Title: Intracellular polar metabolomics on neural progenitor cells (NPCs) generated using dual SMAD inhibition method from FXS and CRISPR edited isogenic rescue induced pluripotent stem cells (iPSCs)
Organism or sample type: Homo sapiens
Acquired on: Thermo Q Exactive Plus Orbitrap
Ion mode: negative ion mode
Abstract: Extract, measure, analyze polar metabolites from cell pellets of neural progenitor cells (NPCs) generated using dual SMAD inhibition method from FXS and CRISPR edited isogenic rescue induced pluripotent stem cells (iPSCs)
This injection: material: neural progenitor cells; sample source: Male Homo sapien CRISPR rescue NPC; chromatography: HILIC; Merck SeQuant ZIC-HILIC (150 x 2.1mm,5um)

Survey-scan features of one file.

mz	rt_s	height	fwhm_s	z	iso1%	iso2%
119.043	175	1.4e5	19	-	-	-
79.029	175	1.4e5	17	-	-	-
84.019	175	1.3e5	6	-	-	-
125.071	175	1.3e5	20	-	-	-
219.088	175	1.1e5	9	-	-	-
141.029	175	1.1e5	14	-	-	-
100.003	175	1.0e5	23	-	-	-
154.983	175	9.7e4	11	-	-	-
220.084	175	9.3e4	8	-	-	-
133.045	175	8.2e4	11	-	-	-
76.003	176	5.5e5	7	-	-	-
97.003	176	1.6e5	14	-	-	-
115.050	176	1.6e5	30	-	-	-
104.024	176	1.6e5	27	-	-	-
154.061	176	1.1e5	11	-	-	-
134.042	179	4.0e5	6	-	-	-
426.286	179	1.3e5	21	-	-	-
178.050	179	1.3e5	19	-	-	-
97.065	179	1.1e5	19	-	-	-
133.991	180	1.4e5	10	-	-	-
94.040	182	1.4e5	20	-	-	-
154.061	182	9.1e4	9	-	-	-
103.002	182	8.2e4	17	-	-	-
192.981	183	9.8e4	10	-	-	-
100.984	183	9.3e4	34	-	-	-
157.013	183	8.2e4	9	-	-	-
134.051	185	3.4e5	14	-	-	-
134.052	185	3.3e5	14	-	-	-
132.041	185	1.7e5	27	-	-	-
248.582	185	1.0e5	4	-	-	-
157.086	185	9.0e4	14	-	-	-
123.901	186	1.0e5	21	-	-	-
135.011	188	2.9e5	23	-	-	-
79.956	188	1.7e5	66	-	-	-
134.096	188	1.3e5	10	-	-	-
118.021	188	9.7e4	60	-	-	-
134.031	188	9.0e4	6	-	-	-
193.050	188	8.6e4	11	-	-	-
185.111	189	1.3e5	24	-	-	-
90.026	189	1.2e5	17	-	-	-
153.055	189	1.1e5	7	-	-	-
197.082	189	9.9e4	7	-	-	-
172.051	189	9.4e4	10	-	-	-
218.068	189	9.0e4	7	-	-	-
248.973	190	7.8e5	311	-	-	-
208.061	190	9.1e4	21	-	-	-
86.939	192	4.0e5	14	-	-	-
134.041	192	3.7e5	23	-	-	-
158.081	192	9.8e4	16	-	-	-
127.938	193	2.1e5	13	-	-	-
154.086	193	8.8e4	20	-	-	-
168.049	193	8.3e4	11	-	-	-
116.927	196	8.2e5	60	-	-	-
194.905	196	7.6e5	117	-	-	-
116.070	196	1.1e5	24	-	-	-
164.071	196	9.9e4	6	-	-	-
136.990	196	9.8e4	6	-	-	-
210.931	196	8.6e4	26	-	-	-
205.050	196	8.2e4	9	-	-	-
100.003	198	1.5e5	13	-	-	-
195.905	198	1.4e5	94	-	-	-
272.883	198	1.1e5	89	-	-	-
357.062	198	8.5e4	29	1	22	-
211.073	199	2.7e5	19	-	-	-
239.105	199	2.7e5	6	-	-	-
142.040	199	2.3e5	7	-	-	-
150.041	199	2.1e5	215	-	-	-
97.003	199	1.8e5	16	-	-	-
153.055	199	1.8e5	10	-	-	-
252.100	199	1.6e5	10	-	-	-
213.077	199	1.5e5	40	-	-	-
170.081	199	1.5e5	98	-	-	-
222.077	199	1.4e5	13	-	-	-
217.072	199	1.4e5	34	-	-	-
207.066	199	1.4e5	16	-	-	-
178.072	199	1.4e5	11	-	-	-
146.024	199	1.2e5	20	-	-	-
149.054	199	1.2e5	11	-	-	-
240.100	199	1.1e5	7	-	-	-
179.082	199	1.1e5	20	-	-	-
111.044	199	1.1e5	7	-	-	-
226.084	199	1.0e5	4	-	-	-
107.060	199	9.6e4	9	-	-	-
155.082	199	8.2e4	10	-	-	-
146.045	200	1.4e5	19	-	-	-
169.061	200	9.9e4	7	-	-	-
124.015	200	8.6e4	7	-	-	-
172.062	202	8.2e5	9	-	-	-
162.066	202	8.0e5	20	-	-	-
187.062	202	6.8e5	9	-	-	-
213.089	202	6.4e5	9	-	-	-
160.051	202	5.7e5	9	-	-	-
116.024	202	4.9e5	9	-	-	-
158.046	202	4.8e5	10	-	-	-
94.003	202	4.7e5	10	-	-	-
188.057	202	4.3e5	9	-	-	-
134.071	202	4.1e5	27	-	-	-
138.030	202	3.9e5	9	-	-	-
162.077	202	3.5e5	9	-	-	-
228.089	202	3.3e5	4	-	-	-
191.057	202	3.1e5	44	-	-	-
89.013	202	3.1e5	9	-	-	-
177.041	202	2.8e5	9	-	-	-
158.035	202	2.5e5	9	-	-	-
176.046	202	2.4e5	10	-	-	-
178.061	202	2.3e5	19	-	-	-
155.035	202	2.3e5	9	-	-	-
118.004	202	2.2e5	10	-	-	-
230.104	202	2.1e5	6	-	-	-
188.093	202	2.1e5	21	-	-	-
241.084	202	2.1e5	50	-	-	-
117.045	202	2.0e5	14	-	-	-
140.045	202	2.0e5	20	-	-	-
148.014	202	1.9e5	106	-	-	-
203.057	202	1.9e5	27	-	-	-
197.082	202	1.8e5	7	-	-	-
149.071	202	1.8e5	173	-	-	-
182.046	202	1.8e5	30	-	-	-
240.089	202	1.8e5	4	-	-	-
172.070	202	1.7e5	10	-	-	-
218.104	202	1.7e5	10	-	-	-
172.051	202	1.7e5	6	-	-	-
121.003	202	1.6e5	10	-	-	-
122.071	202	1.6e5	10	-	-	-
154.061	202	1.5e5	9	-	-	-
212.057	202	1.5e5	19	-	-	-
139.003	202	1.4e5	111	-	-	-
115.029	202	1.4e5	6	-	-	-
189.041	202	1.3e5	16	-	-	-
220.084	202	1.2e5	3	-	-	-
136.014	202	1.2e5	20	-	-	-
180.077	202	1.2e5	17	-	-	-
106.048	202	1.2e5	6	-	-	-
231.100	202	1.1e5	6	-	-	-
238.073	202	1.0e5	7	-	-	-
160.070	202	1.0e5	7	-	-	-
195.066	202	1.0e5	14	-	-	-
257.079	202	1.0e5	4	-	-	-
282.111	202	1.0e5	4	-	-	-
204.052	202	9.9e4	14	-	-	-
174.961	202	9.9e4	6	-	-	-
299.087	202	9.2e4	4	-	-	-
197.045	202	9.1e4	6	-	-	-
165.018	202	9.1e4	9	-	-	-
238.085	202	8.2e4	7	-	-	-
176.038	203	7.1e5	20	-	-	-
134.051	203	2.9e5	17	-	-	-
124.990	203	2.3e5	13	-	-	-
117.927	203	1.2e5	59	-	-	-
103.002	203	1.1e5	6	-	-	-
210.931	203	9.3e4	13	-	-	-
139.974	205	8.3e4	7	-	-	-
134.041	206	3.4e5	9	-	-	-
153.981	206	1.2e5	11	-	-	-
143.070	206	9.2e4	14	-	-	-
195.077	206	9.1e4	23	-	-	-
100.984	206	9.0e4	9	-	-	-
129.055	207	3.8e5	29	-	-	-
213.012	207	9.7e4	9	-	-	-
181.061	207	9.5e4	43	-	-	-
226.084	207	8.7e4	6	-	-	-
183.066	209	4.2e5	21	-	-	-
115.029	209	1.4e5	17	-	-	-
212.057	209	1.3e5	11	-	-	-
94.040	209	1.1e5	7	-	-	-
207.066	209	1.1e5	7	-	-	-
207.077	209	1.0e5	40	-	-	-
220.084	209	9.0e4	4	-	-	-
96.968	209	8.5e4	7	-	-	-
157.086	209	8.2e4	21	-	-	-
212.075	210	1.7e5	219	-	-	-
220.101	210	9.0e4	4	-	-	-
117.055	212	1.7e5	23	-	-	-
140.071	212	1.1e5	57	-	-	-
116.070	212	1.0e5	34	-	-	-
74.992	212	8.8e4	14	-	-	-
116.927	213	7.8e5	16	-	-	-
172.051	213	1.1e5	14	-	-	-
219.088	213	1.1e5	6	-	-	-
121.059	213	1.0e5	9	-	-	-
156.066	213	9.3e4	11	-	-	-
217.073	215	1.4e5	10	-	-	-
286.912	215	1.2e5	83	-	-	-
111.044	215	1.0e5	14	-	-	-
189.041	215	9.1e4	10	-	-	-
133.045	215	8.3e4	26	-	-	-
302.066	216	9.4e4	134	-	-	-
179.082	216	9.2e4	20	-	-	-
197.045	216	8.2e4	16	-	-	-
87.044	217	6.8e5	30	-	-	-
203.001	217	3.8e5	13	-	-	-
134.051	217	3.2e5	21	-	-	-
164.034	217	1.2e5	76	-	-	-
177.066	217	1.1e5	39	-	-	-
217.091	217	9.8e4	29	-	-	-
210.931	217	9.6e4	6	-	-	-
134.056	217	8.8e4	9	-	-	-
132.041	219	1.3e5	10	-	-	-
122.054	219	9.7e4	9	-	-	-
175.080	219	8.6e4	11	-	-	-
